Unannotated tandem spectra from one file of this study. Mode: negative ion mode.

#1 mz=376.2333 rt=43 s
peak 79.9584 10
peak 80.9643 100
peak 91.0553 3
peak 119.9774 4
peak 124.0051 4
peak 300.2274 27
peak 372.0550 4

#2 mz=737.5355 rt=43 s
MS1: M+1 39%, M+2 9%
peak 80.9631 17
peak 255.2310 71
peak 271.2256 100
peak 376.2492 14

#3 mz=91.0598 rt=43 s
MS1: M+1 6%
peak 45.0032 43
peak 50.0041 43
peak 59.9685 100
peak 63.9637 50
peak 65.0472 43
peak 74.9964 50

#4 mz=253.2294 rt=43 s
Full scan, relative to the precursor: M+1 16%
peak 91.0527 18
peak 92.0585 28
peak 94.0280 100
peak 96.9585 15
peak 235.2031 21

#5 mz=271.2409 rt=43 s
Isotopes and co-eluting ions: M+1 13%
peak 79.9559 15
peak 80.9644 7
peak 96.9571 5
peak 124.0036 4
peak 223.2132 4
peak 225.2227 63
peak 253.0647 4
peak 253.2167 100

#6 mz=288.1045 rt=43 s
peak 61.9898 12
peak 79.9572 13
peak 80.9656 16
peak 106.9783 8
peak 122.0614 11
peak 180.1001 33
peak 225.2206 4
peak 230.0420 11
peak 255.2356 100
peak 273.0664 10

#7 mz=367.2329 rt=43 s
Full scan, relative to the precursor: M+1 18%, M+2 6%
peak 79.9572 34
peak 80.9656 20
peak 91.0540 6
peak 94.9789 100
peak 292.0682 20
peak 349.2059 28

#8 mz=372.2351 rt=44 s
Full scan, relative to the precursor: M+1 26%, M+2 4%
peak 41.9978 28
peak 58.0299 14
peak 80.9644 8
peak 91.0540 15
peak 196.1702 10
peak 247.0139 10
peak 264.1191 10
peak 300.2300 100
peak 328.2229 6
peak 367.2162 9

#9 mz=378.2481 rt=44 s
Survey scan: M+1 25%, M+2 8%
peak 79.9559 19
peak 80.9644 28
peak 82.9605 17
peak 91.0540 8
peak 124.0036 46
peak 166.0179 12
peak 242.2225 24
peak 255.2333 15
peak 300.2276 100
peak 372.0524 15

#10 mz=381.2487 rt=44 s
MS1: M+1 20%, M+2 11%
peak 72.9958 26
peak 79.9597 26
peak 80.9656 33
peak 91.0540 21
peak 94.9802 99
peak 119.9759 21
peak 124.0051 35
peak 301.1926 26
peak 378.0807 36
peak 378.2310 100

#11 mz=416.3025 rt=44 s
peak 79.9597 65
peak 80.9669 25
peak 91.0540 25
peak 94.9789 19
peak 124.0067 87
peak 136.0065 25
peak 280.2328 62
peak 308.0380 19
peak 344.0048 19
peak 381.2323 100

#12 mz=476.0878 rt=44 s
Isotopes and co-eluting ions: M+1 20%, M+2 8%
peak 61.9887 4
peak 91.0540 4
peak 96.9599 29
peak 240.9971 100
peak 283.2615 11
peak 368.2241 9
peak 396.1093 11
peak 416.2849 12
peak 432.1924 6
peak 440.2166 5

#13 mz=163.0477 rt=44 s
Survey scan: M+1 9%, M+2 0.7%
peak 91.0567 100
peak 101.0398 5
peak 117.0372 5

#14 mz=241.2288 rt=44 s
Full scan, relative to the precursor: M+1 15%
peak 41.9996 100
peak 79.9547 53
peak 97.0042 31
peak 119.9759 68
peak 184.0023 86
peak 223.2048 75

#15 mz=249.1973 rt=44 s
peak 46.9979 3
peak 59.0136 20
peak 61.9865 3
peak 71.0163 3
peak 79.9559 12
peak 80.9669 5
peak 81.9600 3
peak 96.9626 5
peak 184.9987 26
peak 241.2131 100

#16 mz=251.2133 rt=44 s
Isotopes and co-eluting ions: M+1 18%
peak 59.0158 52
peak 61.9876 52
peak 79.9572 64
peak 80.9644 52
peak 92.0558 26
peak 95.0528 26
peak 119.9759 39
peak 122.9744 100
peak 124.0083 52
peak 143.0576 39

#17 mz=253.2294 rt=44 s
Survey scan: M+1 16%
peak 59.0136 100
peak 92.0571 54
peak 235.1988 54
peak 251.2014 76

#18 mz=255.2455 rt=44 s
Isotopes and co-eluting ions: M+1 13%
peak 237.2225 100
peak 253.2123 56

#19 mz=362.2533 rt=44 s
peak 79.9572 100
peak 80.9656 44
peak 91.0553 12
peak 124.0067 28
peak 136.0098 35
peak 165.0090 11
peak 286.2185 65
peak 302.1030 16
peak 332.2322 14
peak 358.0773 10

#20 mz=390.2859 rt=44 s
peak 61.9865 18
peak 79.9585 41
peak 80.9644 40
peak 91.0567 18
peak 124.0067 18
peak 136.0049 19
peak 141.0110 11
peak 143.9953 11
peak 254.2218 26
peak 362.2351 100

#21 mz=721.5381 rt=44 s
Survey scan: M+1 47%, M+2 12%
peak 255.2288 100

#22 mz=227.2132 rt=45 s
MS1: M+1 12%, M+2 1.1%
peak 209.1888 100

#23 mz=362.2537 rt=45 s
peak 61.9920 37
peak 79.9585 100
peak 80.9656 61
peak 91.0554 37
peak 106.9856 37
peak 124.0083 61
peak 224.1632 49
peak 244.0654 49
peak 302.1152 61
peak 335.1896 61

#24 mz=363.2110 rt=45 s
peak 61.9909 11
peak 152.9951 12
peak 227.1990 100

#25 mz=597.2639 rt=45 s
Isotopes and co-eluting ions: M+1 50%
peak 119.9790 5
peak 176.0365 43
peak 227.1968 18
peak 283.1078 100
peak 313.1224 14
peak 374.1969 26
peak 418.1737 9
peak 420.1935 18
peak 535.2198 14
peak 579.2216 30

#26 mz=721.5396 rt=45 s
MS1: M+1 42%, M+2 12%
peak 152.9968 5
peak 255.2311 100

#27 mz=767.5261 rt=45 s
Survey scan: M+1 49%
peak 152.9933 9
peak 255.2311 69
peak 301.2145 25
peak 437.2114 7
peak 721.4963 100

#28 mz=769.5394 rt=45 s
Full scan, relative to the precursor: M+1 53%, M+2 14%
peak 255.2311 35
peak 303.2301 12
peak 439.2206 4
peak 767.4805 100

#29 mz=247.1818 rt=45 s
peak 59.0147 100
peak 61.9898 50
peak 71.0009 25
peak 79.9547 50
peak 80.9644 25
peak 91.0554 75
peak 97.0305 50
peak 177.0186 50
peak 185.0178 50
peak 203.1036 50

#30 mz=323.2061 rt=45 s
peak 113.0983 5
peak 119.9744 3
peak 227.2011 100

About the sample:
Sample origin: Haliotis discus hannai
Mass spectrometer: ABI Sciex 5600 TripleTOF
Study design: Juvenile Pacific abalone were acclimated at 10 °C or 30 °C for 62 days, then exposed to acute 31 °C heat stress. Hepatopancreas metabolomes were compared before and after heat exposure to study metabolic adaptation to heat.
Preparation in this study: Hepatopancreas of three pooled abalones ground in liquid nitrogen, extracted with methanol:acetonitrile:water 2:2:1, dried and reconstituted; HILIC UHPLC (BEH Amide) on TripleTOF 6600, positive and negative mode.
This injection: treatment: 31 °C acute heat for 3 hours; method: negative ion mode, HILIC; material: hepatopancreas; acclimation: 30 °C for 62 days
Data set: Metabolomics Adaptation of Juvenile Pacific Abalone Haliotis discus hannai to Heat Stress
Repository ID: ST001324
